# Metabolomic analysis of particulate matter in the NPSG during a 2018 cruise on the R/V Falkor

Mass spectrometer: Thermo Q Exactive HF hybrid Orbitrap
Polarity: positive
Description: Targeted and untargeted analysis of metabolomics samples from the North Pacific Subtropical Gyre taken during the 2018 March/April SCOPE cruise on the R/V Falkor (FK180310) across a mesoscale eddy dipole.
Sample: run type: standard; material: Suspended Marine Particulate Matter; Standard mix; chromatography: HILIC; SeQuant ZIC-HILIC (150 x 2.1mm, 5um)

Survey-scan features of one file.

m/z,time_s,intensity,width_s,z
116.953,1043,4.1e4,5,-
123.112,1047,4.3e4,7,-
112.087,1048,4.9e4,25,-
211.109,1048,4.5e4,14,-
279.159,1048,3.9e4,9,-
414.981,1050,1.4e5,161,-
183.032,1050,8.3e4,17,-
392.228,1050,4.6e4,62,-
313.143,1050,4.6e4,148,-
603.894,1050,4.5e4,88,-
227.304,1050,3.8e4,11,-
102.029,1051,4.3e4,223,-
280.999,1053,3.9e4,59,-
225.038,1057,4.2e4,14,-
136.996,1057,3.8e4,15,-
202.040,1058,4.4e4,103,-
149.096,1059,4.0e4,82,-
112.087,1060,4.3e4,15,-
101.985,1060,8.6e4,391,-
140.081,1060,5.1e4,6,-
480.940,1060,4.5e4,26,-
111.081,1061,2.2e5,216,-
98.072,1062,9.9e4,6,-
98.978,1062,6.4e4,22,-
503.912,1062,6.1e4,80,-
280.002,1062,4.0e4,65,-
74.033,1064,4.6e4,101,-
183.032,1065,6.7e4,14,-
122.689,1065,6.5e4,39,-
648.885,1065,4.2e4,27,-
195.102,1065,4.0e4,148,-
126.035,1066,7.0e4,394,-
112.087,1069,4.3e4,23,-
128.071,1069,3.7e4,24,-
136.105,1069,5.0e4,71,-
145.028,1069,4.4e4,85,-
123.092,1069,4.3e4,107,-
116.002,1071,2.2e5,46,-
255.159,1072,4.3e4,71,-
211.097,1075,3.8e4,31,-
123.112,1079,4.6e4,34,-
227.302,1081,4.2e4,26,-
312.016,1088,4.4e4,58,-
116.002,1088,2.3e5,10,-
167.050,1088,5.2e4,5,-
74.531,1089,4.4e4,10,-
115.059,1090,4.2e4,22,-
225.038,1091,5.1e4,25,-
191.957,1091,4.9e4,136,-
277.199,1091,4.0e4,55,-
134.999,1092,1.5e5,72,-
112.087,1092,4.9e4,17,-
129.091,1093,4.4e4,176,-
96.056,1093,4.3e4,33,-
227.300,1093,3.9e4,13,-
179.054,1094,5.9e4,162,-
544.939,1096,4.1e4,69,-
136.087,1096,4.1e4,109,-
201.021,1097,6.2e4,118,-
89.060,1097,5.6e4,227,-
177.026,1097,4.6e4,100,-
112.062,1097,4.0e4,21,-
227.024,1098,3.8e4,74,-
112.087,1098,4.1e4,8,-
290.269,1099,4.5e4,24,-
83.018,1100,1.0e5,19,-
85.077,1100,8.5e4,11,-
98.072,1102,1.2e5,58,-
226.034,1102,4.7e4,150,-
178.083,1102,4.5e4,125,-
151.123,1102,3.8e4,9,-
225.038,1102,3.8e4,9,-
97.065,1103,2.9e5,196,-
125.082,1103,8.3e4,210,-
169.122,1103,4.4e4,219,-
274.165,1103,4.0e4,16,-
102.536,1103,3.9e4,30,-
183.032,1104,7.1e4,17,-
140.082,1104,7.0e4,27,-
280.002,1104,4.2e4,34,-
498.951,1105,8.8e4,96,-
250.129,1105,4.4e4,11,-
187.097,1105,4.3e4,39,-
161.013,1107,5.6e4,34,-
192.138,1107,4.3e4,52,-
172.133,1108,3.8e4,169,-
254.999,1108,3.8e4,28,-
83.018,1109,9.8e4,29,-
112.087,1110,4.6e4,13,-
227.299,1111,3.8e4,18,-
140.082,1112,5.7e4,27,-
232.984,1113,1.0e5,169,-
496.918,1113,4.6e4,158,-
648.886,1113,3.8e4,27,-
135.081,1114,4.0e4,95,-
104.082,1117,4.4e4,53,-
167.061,1117,4.3e4,99,-
649.883,1117,3.9e4,7,-
240.998,1118,1.5e5,372,-
144.052,1119,7.2e4,382,-
280.999,1119,4.4e4,34,-
308.171,1119,4.2e4,21,-
161.096,1119,4.1e4,34,-
136.105,1119,4.0e4,73,-
480.940,1119,3.8e4,40,-
138.066,1122,4.5e4,148,-
91.030,1122,4.1e4,31,-
173.993,1123,1.7e5,375,-
182.078,1124,1.3e5,237,-
202.040,1126,4.2e4,64,-
74.033,1126,3.8e4,20,-
392.228,1127,3.9e4,7,-
455.962,1127,4.6e4,79,-
233.981,1128,1.0e5,307,-
456.959,1128,4.1e4,103,-
117.091,1129,5.4e4,20,-
176.026,1130,1.5e5,327,-
331.962,1130,3.8e4,25,-
228.232,1131,3.9e4,34,-
98.072,1132,1.2e5,28,-
118.986,1138,3.7e4,82,-
104.071,1139,2.3e5,121,-
649.883,1140,4.6e4,33,-
140.082,1145,5.5e4,33,-
274.165,1145,4.6e4,49,-
229.016,1145,4.3e4,40,-
98.991,1145,4.1e4,8,-
328.978,1146,7.6e4,111,-
115.059,1146,4.3e4,42,-
225.038,1146,4.1e4,23,-
104.908,1147,7.0e4,152,-
289.000,1147,4.1e4,92,-
253.143,1147,3.8e4,9,-
122.689,1148,5.7e4,33,-
112.087,1148,4.3e4,14,-
227.302,1148,3.8e4,43,-
290.269,1149,4.0e4,45,-
115.087,1150,4.0e4,109,-
284.988,1151,1.1e5,184,-
142.048,1151,8.2e4,77,-
183.032,1151,8.0e4,13,-
108.056,1151,4.0e4,185,-
171.959,1152,6.9e4,206,-
112.087,1152,5.4e4,28,-
157.980,1155,1.5e5,375,-
123.394,1156,5.7e4,21,-
192.138,1157,5.1e4,57,-
163.075,1158,4.1e4,91,-
102.128,1159,3.8e4,53,-
225.038,1162,4.4e4,34,-
260.150,1162,3.9e4,25,-
184.057,1164,5.4e4,74,-
150.091,1164,4.0e4,24,-
183.032,1165,6.0e4,6,-
98.991,1165,5.2e4,5,-
140.082,1167,6.6e4,12,-
320.207,1168,4.5e4,52,-
249.185,1173,4.1e4,109,-
98.991,1177,9.0e4,24,-
310.988,1177,3.8e4,12,-
139.087,1179,4.1e4,19,-
327.001,1179,4.0e4,5,-
112.087,1181,4.5e4,14,-
140.082,1183,6.4e4,42,-
137.981,1183,4.0e4,33,-
310.310,1186,3.9e4,75,-
241.004,1187,3.8e4,54,-
161.096,1190,3.8e4,21,-
183.032,1193,5.5e4,15,-
124.087,1194,2.1e5,86,-
238.988,1194,1.8e5,107,-
523.896,1194,4.6e4,92,-
137.082,1194,3.9e4,5,-
98.991,1195,7.9e4,8,-
122.970,1195,6.9e4,30,-
62.982,1197,2.0e5,25,-
115.059,1199,3.9e4,14,-
128.954,1201,2.3e5,27,-
118.065,1202,2.8e5,5,-
96.056,1202,4.5e4,21,-
163.133,1202,3.9e4,34,-
72.081,1203,2.0e5,17,-
119.036,1203,8.9e4,261,-
112.062,1203,5.3e4,17,-
153.055,1203,3.8e4,23,-
98.991,1204,9.4e4,12,-
95.050,1204,6.7e4,89,-
307.956,1204,5.5e4,68,-
167.050,1204,4.6e4,11,-
394.007,1204,3.8e4,14,-
253.965,1205,8.5e4,92,1
112.087,1205,4.6e4,21,-
122.970,1206,7.6e4,25,-
111.067,1206,3.9e4,21,-
284.927,1208,4.8e4,37,-
164.034,1208,3.9e4,7,-
289.000,1208,3.9e4,47,-
99.041,1213,6.6e4,215,-
130.933,1214,7.1e4,205,-
112.087,1216,4.8e4,10,-
136.076,1216,4.3e4,27,-
416.979,1216,4.3e4,36,-
202.040,1217,4.4e4,45,-
183.032,1222,6.4e4,11,-
213.112,1222,4.8e4,28,-
225.112,1222,4.0e4,39,-
98.991,1223,7.9e4,13,-
103.087,1223,4.5e4,38,-
394.007,1223,4.1e4,32,-
166.098,1224,4.3e4,94,-
142.048,1224,6.1e4,11,-
112.087,1226,4.0e4,5,-
239.985,1228,1.9e5,112,-
98.995,1228,7.6e4,388,-
183.995,1228,3.8e4,37,-
98.991,1229,1.1e5,7,-
74.033,1229,4.1e4,112,-
140.082,1231,6.2e4,50,-
370.991,1233,4.5e4,20,-
279.001,1234,4.1e4,28,-
199.181,1234,4.6e4,35,-
415.982,1234,4.3e4,44,-
227.298,1234,4.0e4,16,-
183.032,1235,5.8e4,6,-
145.935,1236,4.7e4,116,-
178.023,1237,5.1e4,183,-
202.005,1237,4.0e4,8,-
120.033,1238,1.1e5,264,-
130.967,1238,1.1e5,318,-
362.217,1239,3.8e4,56,-
183.036,1240,6.1e4,34,-
122.970,1242,6.7e4,4,-
142.048,1242,6.3e4,9,-
289.984,1243,6.1e4,42,-
169.122,1243,3.9e4,26,-
116.002,1243,2.7e5,57,-
136.996,1243,4.7e4,23,-
136.000,1243,3.9e4,45,-
132.966,1244,1.4e5,273,-
144.031,1244,4.2e4,134,-
161.096,1244,3.8e4,13,-
177.055,1245,4.9e4,330,-
96.958,1247,2.5e5,77,-
98.991,1247,1.0e5,7,-
240.986,1247,5.6e4,37,-
101.028,1249,1.1e5,263,-
214.971,1249,8.5e4,54,-
196.961,1249,5.5e4,81,-
269.974,1249,5.0e4,10,-
216.969,1249,3.8e4,14,-
64.017,1250,2.7e5,7,-
237.001,1250,4.1e4,19,-
221.023,1252,3.1e5,92,-
236.953,1252,2.2e5,17,-
223.021,1252,9.7e4,19,-
222.024,1252,8.7e4,20,-
303.959,1252,8.7e4,18,-
238.951,1252,8.4e4,19,-
179.997,1253,2.8e5,19,-
198.008,1253,2.0e5,92,-
154.948,1253,1.7e5,18,-
224.988,1253,9.8e4,15,-
83.018,1253,8.1e4,10,-
180.998,1253,7.3e4,20,-
99.532,1253,6.9e4,13,-
200.005,1253,6.0e4,17,-
145.028,1253,5.0e4,131,-
266.943,1253,4.9e4,14,-
104.071,1253,2.2e5,13,-
83.536,1253,1.7e5,94,-
90.526,1253,1.3e5,35,-
311.966,1253,6.0e4,11,-
71.030,1253,5.2e4,23,-
305.957,1253,4.2e4,10,-
256.264,1253,3.8e4,50,-
223.987,1254,3.0e5,22,-
98.991,1254,2.9e5,20,-
195.975,1254,2.6e5,20,-
196.974,1254,2.1e5,13,-
220.990,1254,2.0e5,15,-
267.977,1254,1.7e5,19,-
179.964,1254,1.1e5,13,-
225.984,1254,1.1e5,18,-
181.994,1254,9.4e4,13,-
328.904,1254,7.9e4,14,-
172.958,1254,4.7e4,16,-
302.925,1255,1.8e5,14,-
204.942,1255,1.6e5,13,-
224.950,1255,1.1e5,13,-
223.953,1255,9.9e4,12,-
237.954,1255,8.1e4,19,-
303.926,1255,6.6e4,14,-
239.964,1255,6.5e4,19,-
198.971,1255,6.3e4,10,-
99.992,1255,5.1e4,15,-
100.988,1255,4.8e4,9,-
180.960,1256,1.2e5,11,-
194.940,1256,6.9e4,8,-
222.917,1256,4.8e4,8,-
262.946,1256,4.0e4,10,-
221.987,1257,2.3e5,14,-
368.897,1257,2.0e5,12,1
245.969,1257,1.9e5,12,1
261.946,1257,1.5e5,13,-
220.953,1257,1.3e5,12,-
83.039,1257,9.5e4,28,-
82.978,1257,8.0e4,18,-
434.869,1257,7.6e4,14,-
81.981,1257,5.8e4,13,-
500.840,1257,5.3e4,8,-
288.924,1258,2.3e5,14,1
140.017,1258,2.2e5,17,-
289.958,1258,1.5e5,13,-
614.789,1258,9.3e4,4,-
304.922,1258,8.9e4,17,-
223.003,1258,6.5e4,10,-
327.918,1258,5.4e4,5,-
262.910,1258,5.1e4,9,-
165.012,1260,2.9e5,22,-
310.906,1260,2.4e5,15,1
188.948,1260,1.6e5,26,-
300.905,1260,1.5e5,14,-
219.956,1260,1.4e5,13,-
285.961,1260,1.3e5,16,-
187.978,1260,1.3e5,13,-
87.056,1260,5.9e4,39,-
287.959,1260,5.7e4,4,-
326.884,1261,2.0e5,13,-
144.928,1261,1.9e5,21,-
377.879,1261,1.3e5,12,-
316.188,1261,5.3e4,10,-
672.778,1261,4.3e4,8,-
352.896,1262,2.4e5,17,-
366.876,1262,7.8e4,14,-
96.045,1262,5.9e4,89,-
376.878,1262,2.7e5,17,-
418.868,1262,2.6e5,16,-
351.900,1262,2.4e5,19,-
484.840,1262,1.8e5,18,-
138.983,1262,1.0e5,17,-
163.996,1262,1.0e5,17,-
564.791,1262,9.8e4,9,-
485.823,1262,8.4e4,9,-
442.848,1262,6.1e4,12,-
163.978,1263,2.2e5,23,-
483.844,1263,2.1e5,21,-
549.816,1263,1.5e5,20,-
655.780,1263,1.0e5,17,-
268.927,1263,9.2e4,7,-
604.786,1263,7.0e4,10,-
203.971,1263,6.2e4,10,-
189.957,1264,1.9e5,36,-
458.827,1264,1.3e5,19,-
378.876,1264,8.8e4,13,-
128.876,1264,8.4e4,4,-
539.815,1264,7.5e4,15,-
225.207,1264,7.3e4,12,-
250.892,1264,7.1e4,11,-
123.986,1264,7.1e4,14,-
540.835,1264,6.2e4,12,-
167.010,1264,5.6e4,13,-
267.121,1264,5.6e4,8,-
329.157,1264,5.6e4,12,-
334.865,1265,2.6e5,33,-
334.898,1265,2.5e5,32,-
242.914,1265,2.5e5,35,-
227.971,1265,1.8e5,34,-
60.056,1265,9.7e4,15,-
212.033,1265,9.3e4,10,-
64.987,1265,6.7e4,13,-
550.812,1266,2.1e5,30,1
348.878,1266,1.1e5,20,-
119.090,1266,7.4e4,12,-
784.738,1266,6.8e4,4,-
417.872,1267,2.3e5,19,-
573.804,1267,1.1e5,4,-
254.913,1268,1.8e5,22,-
445.852,1268,1.3e5,8,-
616.795,1268,1.3e5,14,-
162.999,1268,1.1e5,20,-
63.064,1268,7.3e4,4,-
654.779,1269,2.8e5,34,-
228.941,1269,2.0e5,16,-
234.077,1269,1.4e5,31,-
128.846,1269,1.3e5,16,-
588.807,1270,2.5e5,27,1
561.809,1270,1.6e5,5,-
615.796,1270,2.4e5,23,-
583.801,1270,1.9e5,7,-
531.319,1270,1.7e5,7,-
524.812,1270,1.2e5,11,-
706.341,1270,1.2e5,7,-
352.876,1272,1.6e5,17,-
646.306,1272,1.4e5,6,-
162.962,1272,9.5e4,16,-
497.830,1273,2.4e5,18,-
214.940,1273,1.0e5,10,-
382.905,1274,2.4e5,22,-
454.843,1274,1.9e5,26,-
467.847,1274,1.6e5,27,-
